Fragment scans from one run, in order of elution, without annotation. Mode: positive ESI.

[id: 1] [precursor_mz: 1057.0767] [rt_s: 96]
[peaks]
945.982 [3354]
945.000 [2644]
943.991 [10000]
867.935 [3420]
857.449 [3484]
825.953 [2839]
813.702 [3354]
808.198 [3872]
762.443 [2773]
696.848 [2903]
655.239 [3872]
630.959 [4194]
583.482 [3291]
567.972 [3484]
477.960 [2903]
427.883 [3354]
421.080 [3225]
369.767 [2969]
283.144 [2710]
267.158 [2969]
141.088 [2903]
136.075 [5806]
END

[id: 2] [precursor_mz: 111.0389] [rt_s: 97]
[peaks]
111.040 [4639]
109.011 [5771]
100.994 [1649]
100.032 [6699]
100.008 [10000]
99.031 [5981]
99.012 [9590]
97.026 [7734]
97.010 [7627]
90.006 [5771]
88.094 [2783]
88.027 [5981]
88.001 [7837]
87.002 [6597]
79.017 [6187]
END

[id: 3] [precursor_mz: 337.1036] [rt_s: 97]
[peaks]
329.201 [5337]
324.054 [5735]
295.910 [5337]
289.137 [3868]
272.303 [800]
263.108 [6001]
252.114 [8003]
251.025 [1467]
245.066 [2934]
226.113 [5469]
226.056 [10000]
223.127 [6404]
223.098 [8539]
215.018 [5868]
210.931 [6001]
204.945 [6001]
197.895 [5066]
190.013 [8401]
184.045 [7604]
158.963 [8401]
149.089 [5337]
122.061 [6134]
END

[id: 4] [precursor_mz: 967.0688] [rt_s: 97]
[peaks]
927.278 [1801]
924.062 [1840]
924.008 [1520]
923.007 [4480]
922.146 [1600]
922.008 [10000]
905.332 [1560]
856.988 [2159]
854.415 [1440]
789.979 [1639]
731.442 [1960]
714.990 [2200]
677.979 [3479]
631.979 [1760]
592.162 [1560]
565.939 [2200]
509.765 [2120]
493.960 [1479]
485.995 [1360]
446.966 [3159]
271.161 [1360]
229.920 [2280]
END

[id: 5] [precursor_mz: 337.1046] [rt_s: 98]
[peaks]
337.106 [10000]
334.850 [2576]
324.057 [2216]
317.226 [2515]
316.149 [2993]
313.198 [2634]
307.159 [2275]
275.082 [1677]
268.794 [2036]
265.129 [1917]
252.142 [3533]
251.050 [2395]
235.775 [1917]
233.075 [2395]
225.111 [3833]
223.085 [5869]
216.061 [2216]
199.101 [2754]
186.926 [2874]
183.103 [3354]
163.158 [3293]
161.014 [3174]
END

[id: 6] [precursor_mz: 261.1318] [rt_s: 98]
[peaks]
261.132 [10000]
243.884 [2142]
242.140 [2467]
240.178 [3376]
237.186 [4155]
234.061 [2793]
221.027 [3052]
214.895 [4221]
206.913 [2727]
202.936 [4351]
201.041 [3181]
193.012 [3572]
183.104 [2986]
171.105 [2661]
163.059 [2208]
154.933 [3052]
143.853 [2856]
133.110 [2661]
132.101 [6558]
102.056 [3767]
END

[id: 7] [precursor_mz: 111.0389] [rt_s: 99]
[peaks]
99.017 [4204]
97.968 [1957]
88.022 [5581]
79.017 [10000]
END

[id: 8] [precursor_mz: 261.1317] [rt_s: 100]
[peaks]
261.130 [10000]
245.066 [3130]
245.035 [3062]
243.042 [2041]
238.008 [2654]
234.996 [3538]
228.128 [3130]
223.933 [4490]
219.126 [3130]
219.073 [2313]
217.013 [1904]
203.032 [3062]
202.007 [1769]
197.976 [2788]
185.988 [4014]
175.976 [2856]
157.069 [3333]
151.073 [2109]
144.101 [3538]
132.102 [3674]
125.092 [2925]
121.096 [3198]
END

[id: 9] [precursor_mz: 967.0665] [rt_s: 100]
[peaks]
931.494 [1947]
923.723 [1680]
923.572 [1488]
923.029 [6602]
922.003 [10000]
912.994 [1603]
789.984 [2634]
785.078 [1488]
696.879 [1794]
684.801 [1450]
657.910 [1527]
612.987 [2480]
545.959 [1412]
530.863 [2023]
519.439 [2405]
518.849 [2252]
505.912 [1488]
503.966 [2061]
433.934 [1680]
433.474 [2213]
319.943 [1527]
234.963 [1603]
END

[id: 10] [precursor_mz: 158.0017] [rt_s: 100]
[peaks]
158.002 [2695]
152.019 [5479]
149.135 [522]
141.092 [4695]
140.979 [4783]
140.953 [2695]
124.970 [5132]
123.077 [5303]
117.930 [3826]
115.047 [2087]
114.977 [3999]
114.090 [10000]
111.992 [4609]
106.994 [4521]
95.088 [6523]
END

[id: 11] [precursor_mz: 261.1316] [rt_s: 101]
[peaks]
261.129 [10000]
259.068 [1949]
244.048 [3208]
243.147 [4150]
235.082 [2957]
233.051 [3711]
229.256 [3459]
219.011 [2766]
217.147 [3208]
209.057 [3020]
201.097 [2957]
201.074 [2642]
198.035 [2705]
192.910 [3145]
176.036 [2957]
153.199 [2327]
147.112 [2830]
144.955 [1572]
132.103 [3208]
130.051 [4277]
107.044 [1257]
102.965 [3835]
END

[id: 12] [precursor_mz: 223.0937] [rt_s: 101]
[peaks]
223.091 [10000]
219.229 [1420]
205.096 [3433]
204.100 [2722]
203.052 [3313]
195.066 [2190]
190.071 [3965]
165.093 [2603]
164.988 [2249]
163.117 [2781]
162.936 [2367]
151.044 [3018]
102.967 [2307]
98.902 [2130]
END

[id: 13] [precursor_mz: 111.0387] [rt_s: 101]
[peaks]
106.021 [7573]
100.010 [6309]
99.892 [2233]
99.029 [1262]
99.011 [6309]
98.960 [4758]
98.004 [6797]
97.008 [7671]
91.009 [7671]
88.024 [5923]
88.003 [6216]
87.987 [2913]
87.901 [1650]
87.002 [10000]
78.000 [7476]
END

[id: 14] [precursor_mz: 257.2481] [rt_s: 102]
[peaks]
239.231 [3628]
239.121 [4413]
238.168 [3823]
235.045 [4313]
223.133 [4313]
216.055 [3038]
206.032 [1274]
204.000 [5097]
199.003 [5000]
182.167 [4705]
171.040 [5000]
163.152 [5587]
138.059 [4608]
96.090 [4903]
95.086 [10000]
93.071 [6567]
END

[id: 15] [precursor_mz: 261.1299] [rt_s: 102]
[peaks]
248.148 [10000]
244.129 [6667]
243.157 [6166]
243.036 [8998]
227.044 [2166]
219.028 [4499]
215.132 [9833]
214.006 [8831]
207.013 [5999]
206.881 [8163]
200.085 [6667]
196.130 [6166]
195.019 [10000]
183.093 [4499]
158.990 [9165]
147.057 [7835]
132.094 [7168]
114.954 [5832]
END

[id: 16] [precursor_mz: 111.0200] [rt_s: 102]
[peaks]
108.030 [8472]
100.957 [7915]
100.034 [9028]
99.942 [2222]
98.964 [2084]
97.025 [5415]
93.920 [9028]
91.022 [2639]
88.019 [9307]
87.006 [9165]
79.015 [10000]
END

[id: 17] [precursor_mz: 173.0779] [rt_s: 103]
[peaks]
155.103 [5073]
155.080 [5146]
154.018 [2029]
153.059 [3984]
151.020 [5942]
150.016 [3479]
148.972 [3984]
144.001 [4275]
136.986 [3984]
132.003 [10000]
131.930 [4131]
126.985 [3188]
126.969 [2754]
125.991 [3406]
114.095 [3406]
113.100 [2898]
110.004 [4639]
109.038 [3840]
108.032 [3479]
99.988 [3188]
95.049 [3115]
84.961 [4058]
END

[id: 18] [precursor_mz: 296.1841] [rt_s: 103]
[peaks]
291.079 [2377]
287.032 [2327]
279.133 [2228]
273.026 [2377]
267.044 [1832]
257.239 [2030]
255.271 [2722]
255.035 [2971]
252.132 [2524]
249.142 [2278]
237.143 [1980]
230.023 [3020]
221.213 [2722]
198.961 [1436]
190.936 [2327]
184.097 [2920]
183.101 [10000]
167.047 [1980]
163.990 [2030]
160.036 [2178]
139.050 [1732]
103.074 [2327]
END

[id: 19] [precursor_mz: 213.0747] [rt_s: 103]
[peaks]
195.139 [3718]
195.119 [3801]
195.094 [3306]
194.120 [4546]
189.001 [4297]
180.102 [4214]
179.108 [5952]
178.121 [4297]
177.131 [3555]
172.009 [1570]
171.962 [3306]
167.998 [3967]
165.994 [3718]
159.078 [3718]
156.887 [3389]
144.163 [1488]
144.013 [6035]
143.994 [4629]
140.050 [5288]
125.989 [10000]
84.956 [3884]
END

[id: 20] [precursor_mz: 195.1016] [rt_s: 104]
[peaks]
195.099 [7212]
183.066 [5244]
182.988 [5244]
172.974 [3362]
152.946 [3689]
136.072 [10000]
133.087 [4180]
130.028 [4180]
85.101 [5820]
END

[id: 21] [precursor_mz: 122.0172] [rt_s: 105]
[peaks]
105.070 [7759]
102.034 [9829]
95.086 [8447]
88.026 [10000]
82.026 [6553]
END

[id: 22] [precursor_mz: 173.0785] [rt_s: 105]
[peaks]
173.078 [4485]
162.031 [3516]
157.091 [2788]
156.107 [3030]
156.048 [3516]
154.969 [3577]
150.012 [3274]
149.038 [3516]
144.001 [4060]
143.088 [2849]
135.940 [3635]
133.089 [3091]
132.003 [10000]
130.123 [2849]
125.980 [3274]
115.112 [4546]
114.097 [3818]
100.994 [2910]
98.976 [3516]
93.012 [3879]
86.060 [3091]
84.958 [2969]
END

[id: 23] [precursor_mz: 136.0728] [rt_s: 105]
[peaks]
136.074 [10000]
133.034 [2075]
118.064 [706]
117.958 [2366]
115.995 [2117]
113.035 [2947]
100.990 [2034]
END

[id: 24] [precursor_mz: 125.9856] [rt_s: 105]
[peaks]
125.986 [3840]
115.045 [5039]
115.018 [5122]
108.986 [2561]
107.056 [3601]
107.040 [2800]
102.970 [4961]
84.958 [10000]
84.941 [5200]
END

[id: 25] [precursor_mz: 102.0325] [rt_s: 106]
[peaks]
100.032 [2445]
97.028 [4189]
91.026 [1283]
90.946 [461]
90.925 [501]
89.019 [1162]
88.022 [8037]
88.000 [1383]
84.963 [1062]
83.012 [381]
79.018 [10000]
75.018 [1443]
END

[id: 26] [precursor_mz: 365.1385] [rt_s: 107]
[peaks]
365.139 [10000]
363.210 [3879]
347.013 [3955]
346.768 [2761]
321.130 [2686]
318.208 [2686]
316.117 [3955]
301.157 [3508]
294.000 [4924]
278.050 [2686]
255.067 [4104]
229.055 [2090]
223.070 [5820]
206.078 [2164]
181.087 [3359]
167.189 [2090]
99.045 [4104]
END

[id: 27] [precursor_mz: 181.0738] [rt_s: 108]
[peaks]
181.072 [10000]
177.970 [1053]
166.020 [1226]
162.013 [839]
158.968 [1204]
157.976 [1161]
152.046 [1226]
142.061 [1183]
141.961 [3591]
140.951 [1183]
139.039 [1355]
137.102 [1936]
125.059 [1140]
124.049 [2301]
120.084 [1097]
118.965 [946]
108.026 [1204]
99.994 [1505]
99.978 [1032]
97.973 [1398]
95.975 [1118]
93.067 [1097]
END

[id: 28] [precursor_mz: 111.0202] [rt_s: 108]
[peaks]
102.909 [2073]
100.934 [4512]
100.010 [8535]
99.016 [6465]
97.029 [10000]
97.010 [7681]
88.024 [7197]
88.000 [7319]
87.002 [10000]
79.017 [7559]
END

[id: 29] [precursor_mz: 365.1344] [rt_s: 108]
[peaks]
365.136 [10000]
360.265 [2430]
345.225 [4443]
343.180 [3472]
343.102 [2500]
339.121 [4443]
319.196 [3542]
319.068 [3750]
305.163 [3333]
305.122 [2778]
302.053 [2222]
298.240 [2778]
286.126 [2568]
254.724 [2568]
254.159 [4097]
243.101 [3057]
195.089 [4028]
193.095 [2917]
181.076 [3611]
164.919 [2847]
142.938 [3542]
79.936 [4861]
END

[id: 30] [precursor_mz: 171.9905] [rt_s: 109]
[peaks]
160.053 [3643]
154.963 [2544]
153.007 [1156]
150.040 [3352]
150.012 [6475]
148.027 [3699]
143.994 [2891]
137.030 [3872]
132.004 [10000]
131.944 [1908]
130.012 [3469]
129.980 [2832]
128.991 [1676]
125.973 [2544]
125.139 [462]
125.099 [2196]
118.892 [2255]
116.927 [3237]
114.093 [2485]
112.076 [1792]
107.050 [2947]
105.031 [3123]
END

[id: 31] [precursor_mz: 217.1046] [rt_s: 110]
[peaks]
217.106 [10000]
200.105 [3867]
199.135 [3467]
198.083 [1200]
194.981 [1934]
183.097 [4268]
176.983 [2734]
173.110 [3933]
165.090 [3999]
127.115 [3601]
91.058 [3799]
84.958 [3799]
END

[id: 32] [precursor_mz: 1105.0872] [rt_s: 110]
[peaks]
1082.255 [1991]
1023.941 [2222]
962.835 [2130]
944.000 [1991]
943.945 [1713]
922.877 [1852]
882.028 [2084]
824.438 [2084]
756.706 [2686]
632.540 [2037]
624.671 [3379]
554.896 [1713]
499.504 [2037]
491.235 [2222]
360.103 [1713]
265.145 [2500]
185.113 [2546]
185.076 [2593]
184.099 [1666]
183.100 [10000]
182.090 [1991]
181.084 [3518]
END

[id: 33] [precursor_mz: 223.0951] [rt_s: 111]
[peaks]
223.096 [10000]
215.041 [5156]
212.022 [6328]
200.130 [4766]
192.071 [5156]
187.154 [4688]
187.032 [4453]
181.094 [5078]
180.942 [4297]
180.006 [5156]
179.139 [3984]
176.021 [5547]
172.200 [3672]
165.974 [4453]
165.126 [5391]
159.965 [4609]
156.976 [4141]
155.181 [4688]
142.976 [3906]
118.983 [4922]
109.098 [4922]
99.047 [5078]
END

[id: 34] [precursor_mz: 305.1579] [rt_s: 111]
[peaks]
305.159 [10000]
289.184 [3909]
289.082 [4060]
277.056 [2482]
274.046 [6841]
272.103 [4888]
265.992 [5039]
259.085 [3533]
245.181 [3984]
245.113 [4587]
244.910 [2330]
235.051 [3083]
219.020 [3760]
207.044 [5186]
200.911 [3083]
195.003 [2632]
175.074 [3308]
161.065 [4587]
157.111 [3684]
137.056 [2932]
126.987 [3384]
117.091 [3984]
END

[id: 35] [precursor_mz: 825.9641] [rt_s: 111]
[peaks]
825.959 [10000]
754.063 [1377]
731.091 [1344]
693.945 [1836]
664.133 [1705]
643.185 [1705]
579.953 [1410]
555.107 [1410]
480.949 [1476]
469.919 [1311]
468.897 [1705]
454.096 [1311]
414.956 [1377]
355.889 [1738]
335.904 [1573]
325.032 [1443]
317.938 [1770]
279.909 [1443]
265.904 [1639]
263.898 [1606]
245.880 [1803]
238.948 [1509]
END

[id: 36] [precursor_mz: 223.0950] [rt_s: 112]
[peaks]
223.095 [10000]
211.056 [2185]
210.085 [2444]
207.033 [1815]
193.048 [1555]
190.065 [1704]
187.092 [2482]
183.095 [1555]
182.953 [1888]
182.074 [2222]
181.065 [1296]
168.002 [1926]
165.126 [1666]
159.963 [1852]
141.959 [1444]
139.076 [2000]
137.060 [1482]
135.050 [1926]
124.044 [2444]
116.990 [1704]
99.037 [1815]
84.958 [1926]
END

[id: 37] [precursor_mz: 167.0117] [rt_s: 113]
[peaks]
163.025 [3076]
157.059 [1307]
151.093 [4922]
150.937 [3462]
149.970 [3076]
149.055 [3691]
149.018 [4077]
145.051 [3923]
145.005 [4692]
143.998 [7075]
138.038 [3384]
132.014 [4460]
128.108 [4231]
126.154 [692]
126.051 [1461]
125.984 [9155]
120.947 [4153]
102.971 [7925]
84.960 [10000]
END

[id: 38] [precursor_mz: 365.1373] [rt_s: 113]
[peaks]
365.138 [10000]
363.255 [1801]
344.039 [1943]
337.108 [1327]
329.117 [1279]
325.014 [2085]
308.898 [1611]
307.148 [2133]
305.236 [2465]
300.995 [4075]
296.979 [1848]
277.092 [2037]
276.099 [2369]
252.088 [1516]
243.082 [1611]
207.107 [2844]
201.007 [1659]
195.033 [2228]
191.071 [2180]
168.090 [3223]
167.073 [2275]
128.986 [3364]
END

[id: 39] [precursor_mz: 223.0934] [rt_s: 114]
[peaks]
223.094 [10000]
219.020 [1405]
215.062 [3621]
214.843 [973]
205.097 [2217]
201.154 [2000]
200.004 [4109]
199.042 [3242]
193.109 [3352]
191.093 [3730]
184.001 [2271]
183.102 [3999]
182.996 [2487]
181.079 [3677]
176.037 [3406]
163.071 [1567]
159.978 [3567]
156.085 [2271]
151.154 [3459]
141.959 [2542]
123.079 [2487]
101.948 [2542]
END

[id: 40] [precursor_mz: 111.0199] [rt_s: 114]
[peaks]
109.021 [9453]
106.021 [6025]
99.946 [6440]
96.974 [6304]
88.023 [9453]
88.006 [6162]
87.004 [10000]
79.015 [8218]
END

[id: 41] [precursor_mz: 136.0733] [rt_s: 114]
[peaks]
136.075 [10000]
119.054 [3300]
119.015 [6900]
END

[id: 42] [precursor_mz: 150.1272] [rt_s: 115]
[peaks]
150.127 [10000]
135.122 [363]
135.106 [767]
133.857 [186]
132.003 [1478]
131.923 [356]
121.026 [331]
118.008 [590]
110.010 [372]
104.006 [461]
97.988 [347]
84.954 [242]
END

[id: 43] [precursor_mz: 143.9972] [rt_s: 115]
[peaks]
143.993 [3828]
133.041 [3906]
127.073 [7266]
127.038 [3125]
125.985 [7031]
122.024 [4844]
121.967 [1172]
117.980 [1875]
107.005 [1484]
104.004 [4375]
100.074 [4219]
98.974 [4766]
85.029 [4141]
84.957 [10000]
END

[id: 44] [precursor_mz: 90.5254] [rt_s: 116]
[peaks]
89.019 [1185]
88.019 [9111]
79.015 [10000]
78.920 [4888]
END

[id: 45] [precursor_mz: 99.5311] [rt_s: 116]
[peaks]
97.992 [2812]
97.031 [9844]
97.011 [9688]
90.946 [4062]
88.022 [10000]
79.017 [2500]
78.996 [8594]
END

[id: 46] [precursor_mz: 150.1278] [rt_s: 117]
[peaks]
150.127 [10000]
146.033 [282]
144.984 [315]
140.028 [221]
135.101 [590]
132.002 [1395]
131.006 [335]
128.019 [449]
126.998 [396]
121.029 [496]
120.088 [315]
117.960 [262]
110.061 [536]
110.007 [376]
109.981 [449]
104.004 [174]
90.981 [403]
88.013 [523]
81.875 [362]
END

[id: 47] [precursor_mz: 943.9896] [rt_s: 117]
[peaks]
943.994 [10000]
938.846 [1526]
921.966 [1215]
823.763 [3220]
790.989 [1158]
776.187 [1949]
743.124 [1271]
731.915 [1158]
712.766 [1271]
626.044 [1328]
618.756 [1949]
609.995 [1328]
549.961 [1949]
510.564 [1356]
498.997 [1130]
474.494 [1243]
452.541 [1356]
433.499 [2260]
408.909 [1384]
363.999 [1271]
287.083 [1271]
229.926 [1384]
END

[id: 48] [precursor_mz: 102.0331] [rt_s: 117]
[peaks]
100.034 [1732]
97.043 [751]
97.025 [3921]
91.026 [2091]
88.880 [850]
88.109 [523]
88.021 [10000]
87.898 [359]
84.958 [2942]
79.015 [7939]
75.943 [1797]
END

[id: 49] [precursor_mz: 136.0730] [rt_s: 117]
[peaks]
136.073 [10000]
132.014 [750]
122.035 [6375]
119.087 [7250]
118.060 [5000]
117.956 [5750]
115.965 [6250]
110.121 [1500]
END

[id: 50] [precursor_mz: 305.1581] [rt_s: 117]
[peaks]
305.157 [10000]
303.271 [1381]
288.068 [1324]
283.030 [2197]
278.100 [676]
275.108 [1887]
269.130 [1071]
265.022 [986]
260.043 [1409]
259.158 [1240]
255.112 [1803]
246.198 [1437]
231.015 [1267]
226.996 [1042]
203.003 [1831]
201.043 [845]
173.993 [1465]
167.109 [1465]
137.053 [1267]
129.029 [1577]
110.979 [1437]
100.993 [1183]
END

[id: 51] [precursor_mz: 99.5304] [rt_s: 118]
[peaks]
97.025 [7661]
97.006 [6885]
88.015 [7793]
80.990 [10000]
END

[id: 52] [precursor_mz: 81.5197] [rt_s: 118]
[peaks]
79.517 [9277]
79.017 [10000]
79.005 [5457]
END

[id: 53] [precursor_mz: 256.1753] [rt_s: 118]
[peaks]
240.150 [1333]
240.143 [1394]
239.150 [10000]
219.209 [1212]
219.123 [1970]
214.233 [2152]
214.105 [1394]
202.097 [1243]
183.912 [1576]
182.095 [1394]
143.951 [1818]
137.982 [1576]
133.086 [1788]
132.042 [1818]
130.087 [2091]
129.071 [1425]
127.973 [1455]
119.085 [1727]
115.069 [1515]
114.968 [1515]
103.070 [1394]
89.056 [3181]
END

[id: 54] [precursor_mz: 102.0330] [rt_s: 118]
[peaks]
100.033 [1033]
100.000 [789]
99.984 [416]
97.027 [3198]
97.007 [990]
96.949 [660]
94.900 [660]
91.041 [1047]
91.026 [1090]
88.022 [10000]
84.958 [1765]
79.090 [402]
79.017 [5625]
78.975 [760]
END

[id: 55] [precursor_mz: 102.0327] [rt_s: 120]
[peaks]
100.031 [1548]
97.082 [323]
97.047 [344]
97.025 [1613]
92.045 [344]
91.027 [1548]
88.023 [10000]
84.959 [925]
82.019 [1398]
81.951 [430]
79.018 [3828]
END

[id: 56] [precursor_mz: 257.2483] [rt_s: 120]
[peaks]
257.249 [10000]
241.122 [2803]
239.148 [5034]
239.093 [2930]
235.103 [4905]
235.064 [2549]
229.049 [3376]
227.107 [3950]
215.950 [2549]
208.048 [4905]
203.120 [4841]
198.035 [2484]
195.117 [7451]
189.010 [2612]
186.967 [4458]
182.100 [2549]
178.113 [2484]
170.161 [3057]
169.998 [2866]
133.087 [2676]
127.151 [3120]
89.058 [3630]
END

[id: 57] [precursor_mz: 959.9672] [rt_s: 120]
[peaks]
959.970 [10000]
957.997 [4309]
940.969 [4390]
852.560 [4634]
843.495 [3660]
835.693 [4634]
810.622 [3821]
789.988 [4229]
760.038 [3740]
689.596 [3984]
637.726 [5283]
564.936 [3333]
560.974 [3821]
553.134 [3333]
546.071 [3984]
545.950 [5122]
509.369 [3740]
451.492 [3660]
411.933 [5039]
396.482 [3577]
369.924 [4714]
363.085 [3660]
END

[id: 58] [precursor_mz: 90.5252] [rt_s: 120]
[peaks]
89.021 [1192]
88.116 [632]
88.022 [10000]
87.959 [511]
79.016 [4453]
END

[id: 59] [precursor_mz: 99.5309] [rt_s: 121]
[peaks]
98.010 [7665]
97.029 [7014]
97.009 [9479]
88.020 [10000]
87.001 [7665]
79.997 [9354]
END

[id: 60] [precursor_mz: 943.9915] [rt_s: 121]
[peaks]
943.987 [10000]
940.988 [1841]
901.975 [1516]
764.032 [1913]
715.788 [1625]
706.231 [1733]
636.616 [2166]
615.542 [1949]
614.970 [1335]
601.790 [2274]
571.164 [1407]
566.929 [1516]
542.797 [1841]
542.535 [1697]
534.580 [1335]
513.072 [2600]
498.486 [1660]
424.497 [2383]
369.113 [1877]
349.959 [2311]
306.023 [1588]
250.177 [1407]
END

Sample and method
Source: Homo sapiens
Instrument: maXis
Study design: Molecular traces left on hands and phones were sampled from volunteers, repeated 4 months after a first collection. The study asks how stable personal skin and lifestyle chemistry is on hands and phones over time.
Extract: ethanol-water (1:1)
Method: maXis Impact, ESI positive
Material: phone surface swab
Time: 4 months after first collection (Time2)
Dataset: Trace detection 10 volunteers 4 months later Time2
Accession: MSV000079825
